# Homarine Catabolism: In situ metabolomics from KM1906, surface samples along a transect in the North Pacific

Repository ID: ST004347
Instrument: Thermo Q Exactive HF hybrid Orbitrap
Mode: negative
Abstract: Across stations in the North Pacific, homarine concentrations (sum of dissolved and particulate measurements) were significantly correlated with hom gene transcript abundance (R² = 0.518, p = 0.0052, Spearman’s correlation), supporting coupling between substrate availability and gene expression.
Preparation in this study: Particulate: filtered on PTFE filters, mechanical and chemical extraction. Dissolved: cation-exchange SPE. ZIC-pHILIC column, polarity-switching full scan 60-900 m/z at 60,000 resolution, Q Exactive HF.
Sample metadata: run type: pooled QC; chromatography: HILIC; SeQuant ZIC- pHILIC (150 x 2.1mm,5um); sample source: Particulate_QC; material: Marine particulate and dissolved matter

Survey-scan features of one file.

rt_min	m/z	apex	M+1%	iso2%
1.35	61.017	3.2e5	-	-
1.35	211.912	2.0e5	-	-
1.35	61.036	5.3e4	-	-
1.36	61.998	1.4e5	-	-
1.36	269.249	7.9e4	-	-
1.39	257.086	1.1e5	-	-
1.39	76.990	3.9e4	-	-
1.41	435.958	1.4e5	-	-
1.41	257.044	1.3e5	-	-
1.41	309.138	7.0e4	-	-
1.42	255.047	4.0e5	-	-
1.42	280.953	1.5e5	-	-
1.42	114.935	1.4e5	-	-
1.42	465.156	1.1e5	-	-
1.42	247.101	1.1e5	-	-
1.42	328.159	1.1e5	-	-
1.44	277.145	1.7e5	-	-
1.46	236.096	3.1e5	-	-
1.46	144.964	2.8e5	-	-
1.46	168.989	1.6e5	-	-
1.46	212.133	9.6e4	-	-
1.47	207.051	2.9e5	-	-
1.47	309.171	2.2e5	-	-
1.47	239.129	2.0e5	-	-
1.47	241.145	1.5e5	-	-
1.47	300.128	1.4e5	-	-
1.47	206.043	1.0e5	-	-
1.47	212.979	1.0e5	-	-
1.49	278.143	3.8e5	-	-
1.49	109.040	2.4e5	-	-
1.49	277.181	1.6e5	-	-
1.49	114.935	1.5e5	-	-
1.49	359.223	1.5e5	-	-
1.49	241.181	7.7e4	-	-
1.49	114.019	7.4e4	-	-
1.49	236.105	7.2e4	-	-
1.49	207.139	7.0e4	-	-
1.50	291.197	3.0e5	-	-
1.50	337.239	2.6e5	-	-
1.50	221.155	2.1e5	-	-
1.50	197.154	1.9e5	-	-
1.50	295.192	8.8e4	-	-
1.50	205.123	6.6e4	-	-
1.50	134.972	6.0e4	-	-
1.52	305.176	3.3e5	30	-
1.52	401.088	2.6e5	38	-
1.52	215.165	1.6e5	-	-
1.52	323.223	1.2e5	-	-
1.52	347.187	9.9e4	-	-
1.52	231.160	7.3e4	-	-
1.52	152.035	7.2e4	-	-
1.52	233.155	6.5e4	-	-
1.52	223.170	6.3e4	-	-
1.52	297.171	4.9e4	-	-
1.53	311.187	4.0e5	28	-
1.53	307.192	3.0e5	-	-
1.53	263.165	2.0e5	-	-
1.53	118.992	1.1e5	-	-
1.53	195.139	8.9e4	-	-
1.55	185.154	2.9e5	-	-
1.55	162.982	2.4e5	-	-
1.55	249.150	2.2e5	-	-
1.55	321.171	1.3e5	-	-
1.55	353.234	1.2e5	-	-
1.55	193.123	1.2e5	-	-
1.55	201.149	1.1e5	-	-
1.55	331.192	1.0e5	-	-
1.55	155.946	6.2e4	-	-
1.55	117.928	5.9e4	-	-
1.55	96.969	5.1e4	-	-
1.56	377.234	2.3e5	-	-
1.56	253.145	1.4e5	-	-
1.56	375.218	1.2e5	-	-
1.56	391.213	1.0e5	-	-
1.56	134.960	9.4e4	-	-
1.56	188.093	7.1e4	-	-
1.56	274.049	7.0e4	-	-
1.56	137.986	5.9e4	-	-
1.58	187.134	3.2e5	-	-
1.58	107.035	2.4e5	-	-
1.58	82.040	2.3e5	-	-
1.58	132.056	2.1e5	-	-
1.58	91.029	1.8e5	-	-
1.58	213.149	1.5e5	-	-
1.58	209.154	1.2e5	-	-
1.58	218.057	1.0e5	-	-
1.58	96.008	9.0e4	-	-
1.58	243.197	8.6e4	-	-
1.59	309.207	3.5e5	-	-
1.59	349.203	2.6e5	-	-
1.59	135.970	1.6e5	-	-
1.59	180.046	1.3e5	-	-
1.59	165.091	8.3e4	-	-
1.59	171.066	7.0e4	-	-
1.59	123.901	5.9e4	-	-
1.59	122.967	5.8e4	-	-
1.61	155.107	2.1e5	-	-
1.61	276.911	1.7e5	-	-
1.61	183.139	1.4e5	-	-
1.61	167.107	1.4e5	-	-
1.61	191.107	8.8e4	-	-
1.61	134.035	8.2e4	-	-
1.61	217.144	7.1e4	-	-
1.63	221.082	3.9e5	-	-
1.63	199.134	2.5e5	-	-
1.63	212.235	1.6e5	-	-
1.63	63.961	9.6e4	-	-
1.63	329.234	9.3e4	-	-
1.64	212.017	1.5e5	-	-
1.64	277.910	1.2e5	-	-
1.64	135.035	8.8e4	-	-
1.64	241.218	8.2e4	-	-
1.64	197.118	7.2e4	-	-
1.64	195.139	7.0e4	-	-
1.66	177.092	2.5e5	-	-
1.66	283.155	2.5e5	-	-
1.66	169.123	2.4e5	-	-
1.66	201.113	1.7e5	-	-
1.66	365.197	1.4e5	-	-
1.66	215.083	7.0e4	-	-
1.67	141.091	3.7e5	-	-
1.67	141.000	3.2e5	-	-
1.67	78.966	2.3e5	-	-
1.67	191.987	1.5e5	-	-
1.67	168.050	1.4e5	-	-
1.67	327.218	1.2e5	-	-
1.67	153.091	8.3e4	-	-
1.67	74.990	6.4e4	-	-
1.69	323.187	3.3e5	-	-
1.69	151.076	8.8e4	-	-
1.69	195.906	8.4e4	-	-
1.69	221.118	8.4e4	-	-
1.71	325.202	3.1e5	-	-
1.71	109.040	2.8e5	-	-
1.71	159.102	2.6e5	-	-
1.71	163.076	2.3e5	-	-
1.71	479.791	2.3e5	-	-
1.71	139.112	2.0e5	-	-
1.71	213.023	1.1e5	-	-
1.71	227.129	9.5e4	-	-
1.71	66.009	9.3e4	-	-
1.71	143.071	7.2e4	-	-
1.71	328.224	7.2e4	-	-
1.72	195.102	1.0e5	-	-
1.72	337.166	5.2e4	-	-
1.74	185.118	1.5e5	-	-
1.74	165.019	9.2e4	-	-
1.74	134.972	5.1e4	-	-
1.75	74.993	2.6e5	-	-
1.75	314.209	1.5e5	-	-
1.75	167.057	1.3e5	-	-
1.75	297.153	1.3e5	-	-
1.75	94.931	1.0e5	-	-
1.75	117.018	6.6e4	-	-
1.77	211.912	4.0e5	-	-
1.77	61.017	3.9e5	-	-
1.77	212.240	1.9e5	-	-
1.77	125.096	1.1e5	-	-
1.77	393.229	6.5e4	-	-
1.78	201.149	2.9e5	-	-
1.78	118.917	5.3e4	-	-
1.81	261.128	3.1e5	-	-
1.81	175.097	1.3e5	-	-
1.81	237.113	7.0e4	-	-
1.81	101.023	6.6e4	-	-
1.83	185.027	2.9e5	-	-
1.83	263.141	2.9e5	-	-
1.83	380.978	1.5e5	-	-
1.83	344.220	7.1e4	-	-
1.83	111.936	7.1e4	-	-
1.83	112.998	6.7e4	-	-
1.83	474.287	6.3e4	-	-
1.84	145.086	2.5e5	-	-
1.84	213.964	2.1e5	-	-
1.84	112.985	1.7e5	-	-
1.84	127.076	1.1e5	-	-
1.84	196.170	9.6e4	-	-
1.84	334.178	8.9e4	-	-
1.84	292.192	7.5e4	-	-
1.86	369.213	7.2e4	-	-
1.88	179.034	1.4e5	-	-
1.89	114.935	1.3e5	-	-
1.89	120.056	1.2e5	-	-
1.89	326.188	7.3e4	-	-
1.89	125.024	4.5e4	-	-
1.89	197.082	3.5e4	-	-
1.91	187.133	1.4e5	-	-
1.91	139.937	1.3e5	-	-
1.91	87.008	5.6e4	-	-
1.91	215.082	4.4e4	-	-
1.92	228.161	1.7e5	-	-
1.92	330.204	1.7e5	-	-
1.92	170.996	9.7e4	-	-
1.92	364.188	8.3e4	-	-
1.92	367.213	8.2e4	-	-
1.92	111.044	7.2e4	-	-
1.94	129.055	2.9e5	-	-
1.94	300.193	2.0e5	-	-
1.94	149.060	1.3e5	-	-
1.94	114.019	6.0e4	-	-
1.96	137.023	1.8e5	-	-
1.96	269.249	8.9e4	-	-
1.96	243.124	6.8e4	-	-
1.96	243.160	6.2e4	-	-
1.96	96.008	6.1e4	-	-
1.96	118.917	5.6e4	-	-
1.97	371.230	1.2e5	-	-
1.97	155.946	8.3e4	-	-
1.99	61.001	2.2e5	-	-
1.99	288.909	7.0e4	-	-
1.99	146.024	6.1e4	-	-
2.00	148.070	6.8e4	-	-
2.00	360.239	6.3e4	-	-
2.02	138.019	2.8e5	-	-
2.02	247.112	1.8e5	-	-
2.02	134.006	9.3e4	-	-
2.02	82.029	8.7e4	-	-
2.02	401.241	7.4e4	-	-
2.02	225.007	7.2e4	-	-
2.02	94.931	6.9e4	-	-
2.02	189.113	5.8e4	-	-
2.02	158.126	4.7e4	-	-
2.03	102.055	2.0e5	-	-
2.03	159.102	1.6e5	-	-
2.03	292.892	8.5e4	-	-
2.03	391.199	6.5e4	-	-
2.05	215.140	2.1e5	-	-
2.05	132.056	1.3e5	-	-
2.05	212.240	1.2e5	-	-
2.05	169.066	1.0e5	-	-
2.05	181.991	1.0e5	-	-
2.05	164.035	7.5e4	-	-
2.05	312.172	5.2e4	-	-
2.07	93.018	8.6e4	-	-
2.08	265.148	1.1e5	-	-
2.08	86.024	1.0e5	-	-
2.08	401.159	8.9e4	-	-
2.10	214.145	1.5e5	-	-
2.10	620.993	1.3e5	-	-
2.10	195.906	9.2e4	-	-
2.10	318.150	8.2e4	-	-
2.10	123.055	7.9e4	-	-
2.10	283.638	7.8e4	-	-
2.10	348.160	5.8e4	-	-
2.11	212.235	3.5e5	-	-
2.11	155.071	1.2e5	-	-
2.11	327.135	1.2e5	-	-
2.11	622.990	1.1e5	-	-
2.11	95.028	1.0e5	-	-
2.11	71.013	6.6e4	-	-
2.13	135.044	3.5e5	-	-
2.13	157.086	2.2e5	-	-
2.13	286.178	1.3e5	-	-
2.13	65.997	8.5e4	-	-
2.13	337.331	7.7e4	-	-
2.13	94.029	6.2e4	-	-
2.14	212.132	1.3e5	-	-
2.14	152.035	8.6e4	-	-
2.14	258.108	8.5e4	-	-
2.14	87.008	6.6e4	-	-
2.16	316.188	1.4e5	-	-
2.16	127.039	1.3e5	-	-
2.16	531.054	1.2e5	-	-
2.16	310.903	1.1e5	-	-
2.16	109.065	1.0e5	-	-
2.16	127.075	9.2e4	-	-
2.16	117.928	6.4e4	-	-
2.17	227.140	2.0e5	-	-
2.17	173.081	2.0e5	-	-
2.17	357.215	1.8e5	-	-
2.17	546.257	1.7e5	-	-
2.17	217.108	1.1e5	-	-
2.17	101.023	7.1e4	-	-
2.19	293.151	3.2e5	21	-
2.19	115.039	2.2e5	-	-
2.19	135.035	8.8e4	-	-
2.21	185.081	2.2e5	-	-
2.21	167.087	1.2e5	-	-
2.21	265.158	7.6e4	-	-
2.21	229.051	6.5e4	-	-
2.21	96.969	6.4e4	-	-
2.21	253.217	6.3e4	-	-
2.21	285.271	4.6e4	-	-
2.22	151.039	3.5e5	-	-
2.22	149.000	1.2e5	-	-
2.22	133.991	1.1e5	-	-
2.22	387.225	9.8e4	-	-
2.22	283.630	7.0e4	-	-
2.22	276.932	6.5e4	-	-
2.24	261.135	3.1e5	-	-
2.24	227.087	1.4e5	-	-
2.24	428.252	1.0e5	-	-
2.24	107.049	9.9e4	-	-
2.24	115.003	8.9e4	-	-
2.24	97.028	6.1e4	-	-
2.25	163.076	2.1e5	-	-
2.25	75.989	1.3e5	-	-
2.25	75.961	1.2e5	-	-
2.25	137.060	5.4e4	-	-
2.27	279.136	3.6e5	-	-
2.27	343.199	3.4e5	-	-
2.27	373.210	2.9e5	-	-
2.27	309.102	2.8e5	-	-
2.27	272.162	2.7e5	-	-
2.27	225.161	2.3e5	-	-
2.27	169.086	2.1e5	-	-
2.27	142.957	1.8e5	-	-
2.27	350.172	1.5e5	-	-
2.27	199.097	1.5e5	-	-
2.27	179.071	1.4e5	-	-
2.27	125.060	1.2e5	-	-
2.27	159.066	1.1e5	-	-
2.27	461.117	9.3e4	-	-
2.27	458.263	9.0e4	-	-
2.27	423.143	7.8e4	-	-
2.29	312.171	3.7e5	-	-
2.29	243.160	3.7e5	-	-
2.29	258.146	3.4e5	-	-
2.29	129.055	3.0e5	-	-
2.29	265.120	3.0e5	-	-
2.29	187.097	2.9e5	-	-
2.29	143.071	2.8e5	-	-
2.29	221.093	2.5e5	-	-
2.29	171.024	2.5e5	-	-
2.29	288.157	2.3e5	-	-
2.29	359.195	2.0e5	-	-
2.29	171.066	1.9e5	-	-
2.29	329.184	1.9e5	-	-
2.29	117.055	1.8e5	-	-
2.29	141.055	1.6e5	-	-
2.29	292.131	1.2e5	-	-
2.29	414.236	1.1e5	-	-
2.29	241.218	7.3e4	-	-
2.29	375.170	6.4e4	-	-
2.29	117.018	6.0e4	-	-
2.30	61.017	3.3e5	-	-
2.30	219.081	2.2e5	-	-
2.30	170.996	1.3e5	-	-
2.30	99.044	1.1e5	-	-
2.30	122.071	8.5e4	-	-
2.32	217.119	1.8e5	-	-
2.32	169.098	1.1e5	-	-
2.32	188.093	8.5e4	-	-
2.32	63.961	7.6e4	-	-
2.32	198.954	7.3e4	-	-
2.32	164.035	7.0e4	-	-
2.32	140.965	7.0e4	-	-
2.32	80.011	6.4e4	-	-
2.33	182.012	1.7e5	-	-
2.33	90.970	1.6e5	-	-
2.33	76.990	9.6e4	-	-
2.33	165.019	7.3e4	-	-
2.33	215.083	4.8e4	-	-
2.35	134.960	1.4e5	-	-
2.35	86.024	1.1e5	-	-
2.35	155.946	1.0e5	-	-
2.36	156.943	1.0e5	-	-
2.36	227.058	9.6e4	-	-
2.38	109.040	3.4e5	-	-
2.38	107.035	2.4e5	-	-
2.38	132.056	2.2e5	-	-
2.38	82.040	2.0e5	-	-
2.38	68.013	1.3e5	-	-
2.38	471.943	1.2e5	-	-
2.38	65.997	1.0e5	-	-
2.38	111.019	6.0e4	-	-
2.39	146.024	7.7e4	-	-
2.41	114.935	2.6e5	-	-
2.41	376.934	1.4e5	-	-
2.41	194.939	1.3e5	-	-
2.41	82.029	1.2e5	-	-
2.41	288.909	1.1e5	-	-
2.41	126.986	9.8e4	-	-
2.41	134.046	8.0e4	-	-
2.41	75.993	6.6e4	-	-
2.42	292.892	1.6e5	-	-
2.42	174.954	1.6e5	-	-
2.42	265.158	6.0e4	-	-
2.44	61.017	3.9e5	-	-
2.44	232.925	3.4e5	-	-
2.44	96.984	2.2e5	-	-
2.44	116.933	1.3e5	-	-
2.44	123.901	9.5e4	-	-
2.44	79.956	7.7e4	-	-
2.44	87.008	5.2e4	-	-
2.45	208.934	3.9e5	-	-
2.45	337.907	2.7e5	-	-
2.45	210.932	2.1e5	-	-
2.45	339.904	1.6e5	-	-
2.45	298.957	1.3e5	-	-
2.45	292.192	7.7e4	-	-
2.45	88.039	6.1e4	-	-
2.47	114.935	3.2e5	-	-
2.47	61.018	2.2e5	-	-
2.47	310.902	1.7e5	-	-
2.47	212.241	1.1e5	-	-
2.50	286.912	2.3e5	-	-
2.52	113.023	8.0e4	-	-
2.53	173.957	2.3e5	-	-
2.53	109.040	2.2e5	-	-
